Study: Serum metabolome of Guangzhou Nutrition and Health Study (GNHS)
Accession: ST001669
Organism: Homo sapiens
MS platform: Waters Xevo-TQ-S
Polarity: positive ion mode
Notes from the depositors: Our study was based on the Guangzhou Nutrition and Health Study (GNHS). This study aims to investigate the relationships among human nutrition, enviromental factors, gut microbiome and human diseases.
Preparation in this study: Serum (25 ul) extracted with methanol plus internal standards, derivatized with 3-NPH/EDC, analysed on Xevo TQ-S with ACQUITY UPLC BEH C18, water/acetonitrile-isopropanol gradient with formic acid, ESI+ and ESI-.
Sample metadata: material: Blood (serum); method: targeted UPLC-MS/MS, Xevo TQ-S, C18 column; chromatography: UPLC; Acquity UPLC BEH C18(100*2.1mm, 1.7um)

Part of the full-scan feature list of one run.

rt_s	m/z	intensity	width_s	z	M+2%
616	507.200	6.2e3	2	-	-
620	538.080	2.4e4	2	-	-
620	451.300	1.3e4	2	-	-
621	387.100	7.5e3	1	-	-
621	263.100	1.3e4	3	-	-
624	507.200	3.1e3	2	-	-
624	479.300	3.4e6	3	-	-
624	451.300	3.1e3	2	-	-
625	263.100	5.0e3	2	-	-
629	507.200	1.5e4	2	-	-
630	535.200	4.6e3	2	-	-
630	401.100	1.6e5	3	-	-
630	538.080	2.8e4	2	-	-
631	451.300	8.6e3	3	-	-
633	387.100	5.8e5	3	-	-
633	535.200	4.5e3	2	-	-
633	561.200	1.1e4	2	-	-
634	563.200	2.8e3	2	-	-
635	479.300	1.6e4	2	-	-
635	451.300	2.0e3	2	-	-
638	538.080	1.7e4	4	-	-
638	263.100	3.0e3	2	-	-
639	257.100	3.0e5	3	-	-
640	507.200	1.4e5	3	-	-
640	583.200	7.1e3	2	-	-
641	561.200	7.0e3	3	-	-
642	401.100	4.6e4	2	-	-
642	538.080	8.4e3	2	-	-
646	257.100	9.0e3	3	-	-
651	435.100	1.1e4	3	-	-
651	401.100	5.7e6	2	-	-
651	451.300	3.3e4	4	-	-
652	507.200	8.8e4	3	-	-
653	257.100	5.4e4	2	-	-
653	538.080	7.6e3	2	-	-
653	538.200	5.2e3	2	-	-
654	583.200	4.4e3	1	-	-
654	263.100	4.0e3	2	-	-
655	401.100	2.9e6	3	-	-
657	507.200	1.1e6	3	-	-
659	257.100	5.2e3	3	-	-
662	451.300	1.3e4	2	-	-
663	257.100	6.6e3	2	-	-
664	583.200	3.2e4	4	-	-
664	535.200	2.6e4	3	-	-
666	451.300	2.6e4	2	-	-
668	583.200	1.9e5	2	-	-
670	559.200	2.9e6	2	-	-
670	561.200	8.4e4	2	-	-
670	257.100	1.1e4	3	-	-
671	535.200	1.2e4	3	-	-
673	583.200	2.5e4	1	-	-
673	535.200	2.6e4	2	-	-
673	435.100	9.7e3	2	-	-
674	401.100	5.6e3	4	-	-
675	479.300	1.2e3	2	-	-
676	263.100	6.5e3	1	-	-
679	583.200	2.7e4	2	-	-
679	559.200	6.4e4	3	-	-
680	435.100	4.4e3	2	-	-
680	479.300	7.6e3	2	-	-
680	257.100	6.0e3	2	-	-
681	401.100	1.0e4	2	-	-
681	538.200	1.4e7	2	-	-
681	535.200	4.0e6	2	-	-
684	435.100	8.3e3	1	-	-
684	507.200	3.9e3	2	-	-
685	561.200	4.4e6	2	-	-
685	563.200	1.3e5	2	-	-
685	559.200	4.9e4	3	-	-
685	257.100	7.1e3	2	-	-
686	538.080	3.5e3	2	-	-
688	401.100	1.4e4	2	-	-
688	479.300	7.0e3	1	-	-
688	447.100	1.7e3	2	-	-
690	435.100	7.0e3	2	-	-
690	387.100	5.8e3	1	-	-
690	583.200	6.9e3	3	-	-
691	263.100	8.1e3	1	-	-
693	479.300	5.3e3	2	-	-
694	563.200	7.0e3	2	-	-
695	451.300	5.9e3	4	-	-
695	538.080	3.8e4	2	-	-
695	507.200	5.0e3	2	-	-
697	535.200	3.5e3	1	-	-
698	451.300	6.6e3	2	-	-
699	401.100	5.9e3	2	-	-
700	563.200	8.6e5	2	-	-
701	538.080	4.0e4	2	-	-
701	479.300	2.1e4	2	-	-
701	561.200	9.9e3	3	-	-
702	387.100	1.0e4	2	-	-
703	538.200	1.5e4	1	-	-
704	538.080	3.7e4	2	-	-
705	263.100	3.6e4	4	-	-
706	479.300	1.2e4	2	-	-
708	538.200	3.1e3	2	-	-
709	401.100	3.3e3	1	-	-
710	538.080	1.8e4	2	-	-
712	435.100	2.3e3	1	-	-
